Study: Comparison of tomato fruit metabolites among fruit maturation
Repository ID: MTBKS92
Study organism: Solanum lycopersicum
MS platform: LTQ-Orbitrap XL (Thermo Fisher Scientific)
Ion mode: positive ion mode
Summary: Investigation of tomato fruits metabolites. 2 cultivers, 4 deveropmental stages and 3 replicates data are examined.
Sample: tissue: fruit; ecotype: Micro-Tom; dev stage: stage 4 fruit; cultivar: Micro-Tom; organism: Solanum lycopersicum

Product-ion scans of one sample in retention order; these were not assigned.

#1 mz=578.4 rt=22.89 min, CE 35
m/z 578.1 I 100

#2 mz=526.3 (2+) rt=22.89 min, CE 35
m/z 294.7 I 13; m/z 324.7 I 5; m/z 369.9 I 3; m/z 416.0 I 14; m/z 435.9 I 9; m/z 456.3 I 30; m/z 516.9 I 4; m/z 526.0 I 3;
m/z 578.1 I 100; m/z 579.0 I 3

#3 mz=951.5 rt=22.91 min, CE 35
m/z 428.7 I 14; m/z 607.3 I 21; m/z 608.5 I 25; m/z 626.5 I 45; m/z 770.2 I 56; m/z 788.5 I 100; m/z 897.5 I 14; m/z 920.1 I 18;
m/z 932.3 I 25; m/z 932.9 I 59

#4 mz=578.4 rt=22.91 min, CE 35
m/z 578.2 I 100

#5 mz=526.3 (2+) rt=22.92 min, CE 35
m/z 294.7 I 14; m/z 324.6 I 5; m/z 416.0 I 10; m/z 436.1 I 6; m/z 450.9 I 3; m/z 455.7 I 4; m/z 456.4 I 27; m/z 517.0 I 4;
m/z 578.1 I 100; m/z 579.1 I 4

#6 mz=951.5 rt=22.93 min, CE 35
m/z 590.8 I 63; m/z 627.4 I 75; m/z 644.6 I 78; m/z 790.2 I 68; m/z 823.0 I 94; m/z 871.0 I 57; m/z 920.1 I 51; m/z 933.9 I 100;
m/z 946.5 I 67; m/z 951.7 I 57

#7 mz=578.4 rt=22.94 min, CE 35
m/z 578.2 I 100

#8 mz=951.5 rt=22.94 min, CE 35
m/z 446.7 I 45; m/z 608.1 I 42; m/z 609.0 I 48; m/z 770.1 I 47; m/z 770.7 I 100; m/z 788.1 I 69; m/z 789.0 I 42; m/z 911.0 I 34;
m/z 932.4 I 37; m/z 933.3 I 71

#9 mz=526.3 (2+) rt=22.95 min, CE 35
m/z 294.7 I 11; m/z 324.6 I 5; m/z 416.1 I 12; m/z 436.0 I 8; m/z 455.6 I 5; m/z 456.4 I 24; m/z 517.0 I 4; m/z 578.1 I 100;
m/z 579.1 I 3; m/z 618.4 I 2

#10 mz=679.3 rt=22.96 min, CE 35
m/z 464.0 I 4; m/z 507.8 I 8; m/z 521.9 I 19; m/z 618.9 I 3; m/z 628.9 I 5; m/z 642.9 I 11; m/z 646.9 I 100; m/z 647.9 I 4;
m/z 660.8 I 6; m/z 679.0 I 14

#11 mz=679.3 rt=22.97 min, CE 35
m/z 432.7 I 3; m/z 464.0 I 3; m/z 507.8 I 7; m/z 521.9 I 20; m/z 618.8 I 3; m/z 628.9 I 5; m/z 642.9 I 11; m/z 646.9 I 100;
m/z 647.9 I 4; m/z 660.8 I 5

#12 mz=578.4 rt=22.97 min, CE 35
m/z 578.1 I 100

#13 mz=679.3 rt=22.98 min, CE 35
m/z 508.8 I 7; m/z 522.0 I 7; m/z 522.9 I 18; m/z 620.0 I 3; m/z 629.9 I 5; m/z 643.9 I 12; m/z 647.3 I 15; m/z 647.9 I 100;
m/z 648.9 I 4; m/z 661.8 I 7

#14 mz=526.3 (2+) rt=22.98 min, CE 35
m/z 294.5 I 14; m/z 324.6 I 5; m/z 416.2 I 15; m/z 435.8 I 7; m/z 455.6 I 4; m/z 456.3 I 28; m/z 517.0 I 7; m/z 525.9 I 6;
m/z 578.1 I 100; m/z 579.2 I 5

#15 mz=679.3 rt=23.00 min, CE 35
m/z 463.9 I 3; m/z 507.8 I 6; m/z 521.8 I 21; m/z 602.9 I 3; m/z 619.0 I 3; m/z 628.9 I 5; m/z 642.8 I 10; m/z 646.9 I 100;
m/z 647.9 I 7; m/z 660.9 I 5

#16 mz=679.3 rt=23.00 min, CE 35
m/z 464.9 I 3; m/z 508.8 I 5; m/z 522.0 I 5; m/z 522.9 I 14; m/z 604.0 I 2; m/z 620.0 I 3; m/z 629.9 I 5; m/z 643.8 I 11;
m/z 647.9 I 100; m/z 661.8 I 5

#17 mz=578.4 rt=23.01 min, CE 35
m/z 560.9 I 1; m/z 578.2 I 100

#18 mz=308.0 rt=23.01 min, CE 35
m/z 145.9 I 6; m/z 233.8 I 8; m/z 248.8 I 16; m/z 266.7 I 33; m/z 272.0 I 10; m/z 272.9 I 18; m/z 279.8 I 14; m/z 287.0 I 10;
m/z 289.7 I 100; m/z 290.8 I 54

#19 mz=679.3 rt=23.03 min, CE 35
m/z 432.7 I 3; m/z 463.9 I 3; m/z 507.7 I 7; m/z 521.9 I 19; m/z 628.9 I 4; m/z 642.8 I 10; m/z 646.9 I 100; m/z 647.9 I 4;
m/z 660.8 I 5; m/z 678.9 I 13

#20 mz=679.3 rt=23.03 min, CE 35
m/z 508.8 I 5; m/z 521.9 I 4; m/z 522.9 I 15; m/z 604.0 I 2; m/z 620.0 I 2; m/z 629.9 I 4; m/z 643.8 I 10; m/z 647.9 I 100;
m/z 648.9 I 2; m/z 661.9 I 5

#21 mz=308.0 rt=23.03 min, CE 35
m/z 307.7 I 100

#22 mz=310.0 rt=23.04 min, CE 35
m/z 173.9 I 1; m/z 180.9 I 1; m/z 232.3 I 1; m/z 237.9 I 1; m/z 240.7 I 1; m/z 281.8 I 1; m/z 291.7 I 1; m/z 292.8 I 1;
m/z 299.2 I 1; m/z 309.6 I 100

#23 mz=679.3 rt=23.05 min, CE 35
m/z 463.9 I 3; m/z 507.7 I 7; m/z 521.9 I 20; m/z 603.0 I 3; m/z 618.9 I 3; m/z 628.9 I 6; m/z 642.9 I 10; m/z 646.9 I 100;
m/z 647.9 I 3; m/z 660.9 I 4

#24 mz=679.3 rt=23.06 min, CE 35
m/z 508.9 I 4; m/z 521.8 I 4; m/z 522.9 I 16; m/z 603.9 I 3; m/z 619.8 I 3; m/z 629.8 I 5; m/z 643.9 I 10; m/z 647.8 I 100;
m/z 648.9 I 3; m/z 661.8 I 5

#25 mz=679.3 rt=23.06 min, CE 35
m/z 508.8 I 2; m/z 509.7 I 5; m/z 522.9 I 5; m/z 523.8 I 13; m/z 620.9 I 2; m/z 631.0 I 3; m/z 645.1 I 9; m/z 646.9 I 3;
m/z 648.8 I 100; m/z 662.8 I 6

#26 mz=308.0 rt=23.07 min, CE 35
m/z 307.7 I 100

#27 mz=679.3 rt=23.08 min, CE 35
m/z 432.8 I 3; m/z 463.9 I 3; m/z 507.7 I 7; m/z 521.9 I 20; m/z 618.9 I 3; m/z 628.8 I 5; m/z 642.8 I 10; m/z 646.9 I 100;
m/z 647.8 I 7; m/z 660.8 I 4

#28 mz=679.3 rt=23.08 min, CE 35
m/z 507.8 I 2; m/z 508.8 I 5; m/z 522.1 I 5; m/z 522.9 I 14; m/z 604.0 I 2; m/z 619.9 I 3; m/z 629.8 I 5; m/z 643.9 I 9;
m/z 647.9 I 100; m/z 661.9 I 5

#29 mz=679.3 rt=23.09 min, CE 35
m/z 509.0 I 2; m/z 509.9 I 5; m/z 522.0 I 2; m/z 522.9 I 6; m/z 523.9 I 13; m/z 620.9 I 3; m/z 631.0 I 4; m/z 644.9 I 10;
m/z 648.8 I 100; m/z 662.8 I 5

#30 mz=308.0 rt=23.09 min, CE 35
m/z 138.0 I 7; m/z 173.0 I 2; m/z 241.2 I 4; m/z 264.1 I 6; m/z 266.7 I 26; m/z 271.7 I 12; m/z 278.2 I 4; m/z 279.7 I 10;
m/z 289.8 I 100; m/z 290.8 I 33

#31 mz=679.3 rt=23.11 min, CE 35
m/z 432.8 I 3; m/z 463.9 I 3; m/z 507.8 I 8; m/z 521.9 I 18; m/z 618.8 I 3; m/z 628.9 I 4; m/z 642.8 I 10; m/z 646.9 I 100;
m/z 647.9 I 7; m/z 660.9 I 6

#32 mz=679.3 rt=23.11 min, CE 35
m/z 508.1 I 3; m/z 508.9 I 5; m/z 521.8 I 4; m/z 522.9 I 17; m/z 619.9 I 4; m/z 630.0 I 5; m/z 643.8 I 13; m/z 647.3 I 16;
m/z 647.9 I 100; m/z 661.9 I 6

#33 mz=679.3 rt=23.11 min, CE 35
m/z 509.8 I 5; m/z 521.9 I 2; m/z 522.9 I 5; m/z 523.9 I 14; m/z 621.0 I 3; m/z 630.8 I 5; m/z 644.8 I 11; m/z 646.9 I 2;
m/z 648.8 I 100; m/z 662.8 I 6

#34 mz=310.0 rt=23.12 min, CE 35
m/z 98.9 I 1; m/z 125.0 I 1; m/z 187.8 I 1; m/z 252.1 I 1; m/z 264.9 I 1; m/z 268.7 I 1; m/z 277.0 I 1; m/z 287.2 I 1;
m/z 291.7 I 1; m/z 309.6 I 100

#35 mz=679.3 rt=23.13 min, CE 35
m/z 432.8 I 3; m/z 463.9 I 4; m/z 507.8 I 6; m/z 521.9 I 18; m/z 618.9 I 3; m/z 628.9 I 6; m/z 642.9 I 10; m/z 646.9 I 100;
m/z 647.9 I 7; m/z 660.7 I 5

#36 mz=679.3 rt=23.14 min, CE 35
m/z 508.8 I 6; m/z 522.1 I 7; m/z 522.9 I 13; m/z 604.0 I 2; m/z 619.9 I 4; m/z 629.8 I 5; m/z 643.8 I 11; m/z 647.9 I 100;
m/z 648.9 I 4; m/z 661.9 I 5

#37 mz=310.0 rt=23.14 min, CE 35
m/z 170.9 I 1; m/z 263.7 I 1; m/z 265.0 I 1; m/z 273.9 I 1; m/z 289.4 I 1; m/z 291.7 I 1; m/z 292.3 I 1; m/z 293.0 I 1;
m/z 294.0 I 1; m/z 309.6 I 100

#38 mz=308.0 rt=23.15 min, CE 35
m/z 307.7 I 100

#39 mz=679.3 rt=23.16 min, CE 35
m/z 463.9 I 4; m/z 507.8 I 7; m/z 521.8 I 19; m/z 602.9 I 3; m/z 618.9 I 3; m/z 628.8 I 5; m/z 642.8 I 10; m/z 646.9 I 100;
m/z 647.9 I 6; m/z 660.9 I 6

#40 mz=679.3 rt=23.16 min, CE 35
m/z 508.8 I 5; m/z 521.8 I 5; m/z 522.9 I 16; m/z 620.0 I 4; m/z 629.9 I 5; m/z 643.9 I 11; m/z 647.3 I 11; m/z 647.9 I 100;
m/z 648.8 I 2; m/z 661.8 I 6

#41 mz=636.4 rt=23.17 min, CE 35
m/z 576.1 I 88; m/z 577.2 I 19; m/z 618.1 I 2; m/z 636.0 I 100

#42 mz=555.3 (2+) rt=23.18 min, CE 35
m/z 294.7 I 14; m/z 324.6 I 5; m/z 455.8 I 4; m/z 456.5 I 22; m/z 464.9 I 5; m/z 474.1 I 12; m/z 545.9 I 3; m/z 548.5 I 3;
m/z 555.2 I 5; m/z 636.0 I 100

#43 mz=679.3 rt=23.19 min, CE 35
m/z 463.8 I 3; m/z 507.7 I 7; m/z 521.8 I 21; m/z 603.0 I 3; m/z 618.8 I 4; m/z 628.9 I 4; m/z 642.9 I 10; m/z 646.9 I 100;
m/z 647.9 I 6; m/z 660.8 I 5

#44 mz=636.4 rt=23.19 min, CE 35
m/z 547.0 I 1; m/z 576.1 I 85; m/z 577.1 I 17; m/z 618.0 I 1; m/z 636.1 I 100

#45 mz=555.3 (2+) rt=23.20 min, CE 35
m/z 294.6 I 15; m/z 324.7 I 4; m/z 455.7 I 3; m/z 456.4 I 21; m/z 465.2 I 5; m/z 473.9 I 11; m/z 545.9 I 4; m/z 555.1 I 4;
m/z 636.0 I 100; m/z 637.2 I 23

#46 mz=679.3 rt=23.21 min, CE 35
m/z 508.7 I 7; m/z 521.9 I 5; m/z 522.9 I 18; m/z 619.9 I 5; m/z 629.9 I 6; m/z 643.8 I 12; m/z 647.3 I 18; m/z 647.9 I 100;
m/z 648.9 I 5; m/z 661.8 I 7

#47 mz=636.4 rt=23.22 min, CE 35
m/z 547.0 I 1; m/z 576.1 I 100; m/z 577.1 I 18; m/z 618.1 I 2

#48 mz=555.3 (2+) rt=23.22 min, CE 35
m/z 294.6 I 16; m/z 324.6 I 5; m/z 456.5 I 24; m/z 457.6 I 3; m/z 465.1 I 6; m/z 474.0 I 12; m/z 475.0 I 4; m/z 546.4 I 4;
m/z 636.1 I 100; m/z 637.1 I 53

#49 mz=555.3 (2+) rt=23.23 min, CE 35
m/z 294.7 I 19; m/z 324.6 I 5; m/z 456.4 I 26; m/z 457.6 I 5; m/z 465.0 I 7; m/z 474.0 I 10; m/z 475.0 I 6; m/z 546.4 I 5;
m/z 636.1 I 100; m/z 637.0 I 53

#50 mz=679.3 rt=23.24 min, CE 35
m/z 432.7 I 3; m/z 507.7 I 7; m/z 521.8 I 19; m/z 602.9 I 3; m/z 618.9 I 5; m/z 628.8 I 5; m/z 642.9 I 10; m/z 646.9 I 100;
m/z 647.8 I 6; m/z 660.9 I 5

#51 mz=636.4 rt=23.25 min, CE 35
m/z 576.1 I 81; m/z 577.1 I 14; m/z 618.1 I 2; m/z 619.2 I 1; m/z 636.1 I 100

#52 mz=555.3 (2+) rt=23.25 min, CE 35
m/z 294.6 I 17; m/z 324.6 I 5; m/z 455.9 I 7; m/z 456.5 I 19; m/z 465.2 I 6; m/z 474.1 I 11; m/z 475.0 I 6; m/z 546.1 I 5;
m/z 636.1 I 100; m/z 637.0 I 56

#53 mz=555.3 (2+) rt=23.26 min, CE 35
m/z 294.7 I 17; m/z 324.6 I 6; m/z 455.8 I 6; m/z 456.4 I 24; m/z 465.1 I 8; m/z 474.0 I 12; m/z 475.0 I 4; m/z 555.0 I 4;
m/z 636.1 I 100; m/z 637.0 I 46

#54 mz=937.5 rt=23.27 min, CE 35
m/z 415.0 I 7; m/z 432.8 I 13; m/z 450.8 I 16; m/z 576.7 I 6; m/z 594.6 I 20; m/z 612.6 I 83; m/z 756.6 I 15; m/z 774.1 I 31;
m/z 774.8 I 100; m/z 918.8 I 8

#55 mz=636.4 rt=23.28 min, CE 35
m/z 547.0 I 1; m/z 576.1 I 91; m/z 577.2 I 14; m/z 618.1 I 1; m/z 636.1 I 100

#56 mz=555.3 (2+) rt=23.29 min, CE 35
m/z 294.6 I 16; m/z 324.7 I 6; m/z 398.6 I 3; m/z 456.4 I 26; m/z 457.3 I 3; m/z 464.7 I 5; m/z 474.1 I 13; m/z 546.1 I 4;
m/z 636.0 I 100; m/z 637.1 I 26

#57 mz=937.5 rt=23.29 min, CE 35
m/z 432.9 I 14; m/z 450.7 I 16; m/z 594.4 I 11; m/z 595.0 I 8; m/z 611.9 I 9; m/z 612.7 I 72; m/z 756.7 I 14; m/z 774.0 I 23;
m/z 774.6 I 100; m/z 918.6 I 9

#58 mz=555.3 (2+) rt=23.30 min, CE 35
m/z 294.7 I 13; m/z 324.6 I 4; m/z 455.7 I 3; m/z 456.5 I 21; m/z 464.7 I 4; m/z 474.0 I 11; m/z 545.9 I 3; m/z 555.0 I 6;
m/z 636.0 I 100; m/z 637.1 I 21

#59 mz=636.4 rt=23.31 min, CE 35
m/z 547.0 I 1; m/z 576.1 I 89; m/z 577.1 I 16; m/z 618.1 I 1; m/z 636.1 I 100

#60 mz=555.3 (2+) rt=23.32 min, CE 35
m/z 294.7 I 16; m/z 324.6 I 5; m/z 398.8 I 3; m/z 455.9 I 5; m/z 456.5 I 19; m/z 464.7 I 7; m/z 474.0 I 12; m/z 545.8 I 5;
m/z 636.0 I 100; m/z 637.0 I 3

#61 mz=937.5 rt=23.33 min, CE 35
m/z 415.0 I 4; m/z 432.8 I 10; m/z 450.7 I 13; m/z 576.6 I 7; m/z 594.7 I 14; m/z 611.8 I 8; m/z 612.6 I 63; m/z 756.7 I 10;
m/z 774.6 I 100; m/z 918.9 I 5

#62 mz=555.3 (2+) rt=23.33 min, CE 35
m/z 294.6 I 13; m/z 324.7 I 5; m/z 456.3 I 21; m/z 464.8 I 6; m/z 474.0 I 11; m/z 546.0 I 5; m/z 555.0 I 13; m/z 576.1 I 3;
m/z 636.0 I 100; m/z 637.1 I 20

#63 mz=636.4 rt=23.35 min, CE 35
m/z 547.0 I 1; m/z 576.1 I 77; m/z 577.1 I 21; m/z 618.1 I 1; m/z 619.1 I 1; m/z 636.1 I 100

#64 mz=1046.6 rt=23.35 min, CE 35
m/z 1028.2 I 2; m/z 1029.3 I 4; m/z 1046.3 I 100

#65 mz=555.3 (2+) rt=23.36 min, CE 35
m/z 294.7 I 16; m/z 324.6 I 5; m/z 456.3 I 25; m/z 464.8 I 6; m/z 474.0 I 14; m/z 545.4 I 4; m/z 546.1 I 3; m/z 548.7 I 3;
m/z 618.3 I 2; m/z 636.0 I 100

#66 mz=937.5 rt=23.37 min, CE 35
m/z 414.8 I 6; m/z 432.8 I 10; m/z 450.9 I 16; m/z 594.7 I 12; m/z 612.2 I 19; m/z 612.8 I 56; m/z 756.8 I 12; m/z 774.0 I 17;
m/z 774.8 I 100; m/z 918.6 I 9

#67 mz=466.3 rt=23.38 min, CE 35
m/z 136.8 I 7; m/z 162.6 I 5; m/z 216.7 I 4; m/z 240.8 I 4; m/z 258.7 I 24; m/z 276.5 I 9; m/z 294.7 I 100; m/z 312.5 I 5;
m/z 316.8 I 15; m/z 329.7 I 18

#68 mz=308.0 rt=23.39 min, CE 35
m/z 100.9 I 1; m/z 218.8 I 1; m/z 234.8 I 1; m/z 263.0 I 1; m/z 266.8 I 1; m/z 272.2 I 1; m/z 272.9 I 1; m/z 289.8 I 1;
m/z 290.8 I 1; m/z 307.6 I 100

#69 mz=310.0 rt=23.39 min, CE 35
m/z 136.9 I 1; m/z 152.8 I 1; m/z 236.9 I 1; m/z 263.7 I 1; m/z 268.8 I 1; m/z 273.8 I 1; m/z 290.8 I 1; m/z 291.8 I 1;
m/z 292.9 I 1; m/z 309.6 I 100

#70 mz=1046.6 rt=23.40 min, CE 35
m/z 1028.5 I 3; m/z 1029.4 I 3; m/z 1046.2 I 100

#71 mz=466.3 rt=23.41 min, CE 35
m/z 136.8 I 7; m/z 162.6 I 4; m/z 216.8 I 4; m/z 240.8 I 4; m/z 258.6 I 28; m/z 276.6 I 9; m/z 294.6 I 100; m/z 312.6 I 5;
m/z 316.7 I 14; m/z 329.7 I 17

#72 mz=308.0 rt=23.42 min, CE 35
m/z 172.8 I 1; m/z 248.2 I 1; m/z 248.8 I 1; m/z 261.8 I 1; m/z 266.8 I 1; m/z 279.9 I 1; m/z 289.7 I 1; m/z 290.7 I 1;
m/z 298.9 I 1; m/z 307.6 I 100

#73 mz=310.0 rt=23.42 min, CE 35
m/z 114.8 I 1; m/z 170.9 I 1; m/z 248.8 I 1; m/z 252.1 I 1; m/z 263.8 I 1; m/z 264.8 I 1; m/z 280.3 I 1; m/z 281.9 I 1;
m/z 292.7 I 1; m/z 309.6 I 100

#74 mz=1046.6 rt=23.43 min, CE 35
m/z 1028.2 I 2; m/z 1029.3 I 3; m/z 1046.3 I 100

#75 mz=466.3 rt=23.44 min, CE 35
m/z 136.8 I 7; m/z 162.5 I 4; m/z 216.6 I 5; m/z 240.8 I 5; m/z 258.7 I 27; m/z 276.8 I 7; m/z 294.6 I 100; m/z 312.5 I 5;
m/z 316.7 I 15; m/z 329.7 I 20

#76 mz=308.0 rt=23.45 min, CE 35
m/z 180.8 I 1; m/z 248.8 I 1; m/z 270.0 I 1; m/z 272.8 I 1; m/z 277.8 I 1; m/z 279.9 I 1; m/z 289.9 I 1; m/z 290.8 I 1;
m/z 292.3 I 1; m/z 307.7 I 100

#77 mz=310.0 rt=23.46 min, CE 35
m/z 309.7 I 100

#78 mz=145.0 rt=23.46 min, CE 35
m/z 144.6 I 100

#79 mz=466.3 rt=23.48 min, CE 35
m/z 136.8 I 8; m/z 162.7 I 4; m/z 216.7 I 4; m/z 240.6 I 5; m/z 258.6 I 27; m/z 276.6 I 11; m/z 294.6 I 100; m/z 312.6 I 5;
m/z 316.7 I 14; m/z 329.7 I 18

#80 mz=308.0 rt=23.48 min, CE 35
m/z 172.8 I 1; m/z 246.2 I 1; m/z 251.8 I 1; m/z 261.9 I 1; m/z 263.7 I 1; m/z 265.0 I 1; m/z 279.8 I 1; m/z 287.1 I 1;
m/z 290.7 I 1; m/z 307.6 I 100

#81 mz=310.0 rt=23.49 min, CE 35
m/z 186.8 I 1; m/z 250.7 I 1; m/z 251.8 I 1; m/z 264.9 I 1; m/z 268.9 I 1; m/z 281.7 I 1; m/z 291.8 I 1; m/z 292.7 I 1;
m/z 300.9 I 1; m/z 309.6 I 100

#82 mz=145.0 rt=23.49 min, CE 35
m/z 144.6 I 100

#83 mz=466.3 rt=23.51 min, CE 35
m/z 136.7 I 9; m/z 162.6 I 5; m/z 216.5 I 5; m/z 258.6 I 30; m/z 276.6 I 10; m/z 294.0 I 14; m/z 294.7 I 100; m/z 312.4 I 7;
m/z 316.8 I 15; m/z 329.7 I 23

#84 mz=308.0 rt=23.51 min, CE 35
m/z 199.0 I 1; m/z 262.9 I 1; m/z 266.8 I 1; m/z 272.0 I 1; m/z 272.7 I 1; m/z 279.9 I 1; m/z 284.7 I 1; m/z 289.7 I 1;
m/z 290.7 I 1; m/z 307.6 I 100

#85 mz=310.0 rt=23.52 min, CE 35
m/z 206.8 I 1; m/z 251.7 I 1; m/z 263.8 I 1; m/z 280.1 I 1; m/z 281.7 I 1; m/z 288.8 I 1; m/z 291.8 I 1; m/z 292.7 I 1;
m/z 300.8 I 1; m/z 309.6 I 100

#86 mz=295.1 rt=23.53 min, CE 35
m/z 114.6 I 2; m/z 162.5 I 2; m/z 239.0 I 1; m/z 240.1 I 2; m/z 240.7 I 2; m/z 258.5 I 13; m/z 259.3 I 1; m/z 276.7 I 8;
m/z 294.7 I 100

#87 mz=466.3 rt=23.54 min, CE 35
m/z 136.7 I 8; m/z 162.6 I 4; m/z 216.6 I 5; m/z 240.7 I 6; m/z 258.5 I 24; m/z 276.6 I 9; m/z 294.7 I 100; m/z 312.6 I 5;
m/z 316.8 I 13; m/z 329.7 I 16

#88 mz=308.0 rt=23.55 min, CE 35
m/z 232.0 I 1; m/z 248.9 I 1; m/z 266.9 I 1; m/z 272.1 I 1; m/z 272.8 I 1; m/z 277.9 I 1; m/z 279.7 I 1; m/z 289.8 I 1;
m/z 290.8 I 1; m/z 307.6 I 100

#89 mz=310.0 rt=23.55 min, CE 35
m/z 251.3 I 1; m/z 263.8 I 1; m/z 264.9 I 1; m/z 268.9 I 1; m/z 273.9 I 1; m/z 279.8 I 1; m/z 291.8 I 1; m/z 293.2 I 1;
m/z 300.8 I 1; m/z 309.6 I 100

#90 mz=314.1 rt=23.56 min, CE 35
m/z 296.9 I 1; m/z 313.7 I 100

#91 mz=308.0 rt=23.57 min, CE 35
m/z 307.7 I 100

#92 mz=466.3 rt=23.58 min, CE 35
m/z 136.7 I 8; m/z 162.7 I 6; m/z 240.6 I 6; m/z 258.7 I 31; m/z 276.6 I 9; m/z 294.1 I 17; m/z 294.7 I 100; m/z 312.4 I 6;
m/z 316.8 I 17; m/z 329.8 I 16

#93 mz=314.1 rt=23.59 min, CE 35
m/z 313.8 I 100

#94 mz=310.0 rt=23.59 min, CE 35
m/z 250.9 I 1; m/z 251.8 I 1; m/z 263.8 I 1; m/z 281.8 I 1; m/z 289.2 I 1; m/z 290.9 I 1; m/z 291.7 I 1; m/z 292.8 I 1;
m/z 301.3 I 1; m/z 309.6 I 100

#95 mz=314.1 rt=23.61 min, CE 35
m/z 313.8 I 100

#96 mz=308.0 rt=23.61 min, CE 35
m/z 169.0 I 1; m/z 247.8 I 1; m/z 248.8 I 1; m/z 250.0 I 1; m/z 265.8 I 1; m/z 266.7 I 1; m/z 287.9 I 1; m/z 289.9 I 1;
m/z 290.8 I 1; m/z 307.6 I 100

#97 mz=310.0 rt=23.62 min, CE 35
m/z 124.9 I 17; m/z 242.2 I 16; m/z 258.7 I 19; m/z 263.7 I 86; m/z 267.7 I 84; m/z 281.7 I 34; m/z 282.7 I 24; m/z 289.2 I 19;
m/z 291.8 I 100; m/z 292.8 I 62

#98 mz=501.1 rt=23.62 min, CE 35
m/z 320.9 I 2; m/z 482.7 I 100; m/z 500.8 I 2

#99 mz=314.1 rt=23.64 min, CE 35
m/z 313.8 I 100

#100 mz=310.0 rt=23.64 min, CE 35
m/z 172.0 I 1; m/z 246.2 I 1; m/z 250.9 I 1; m/z 251.9 I 1; m/z 269.1 I 1; m/z 292.7 I 1; m/z 297.7 I 1; m/z 298.9 I 1;
m/z 300.9 I 1; m/z 309.6 I 100
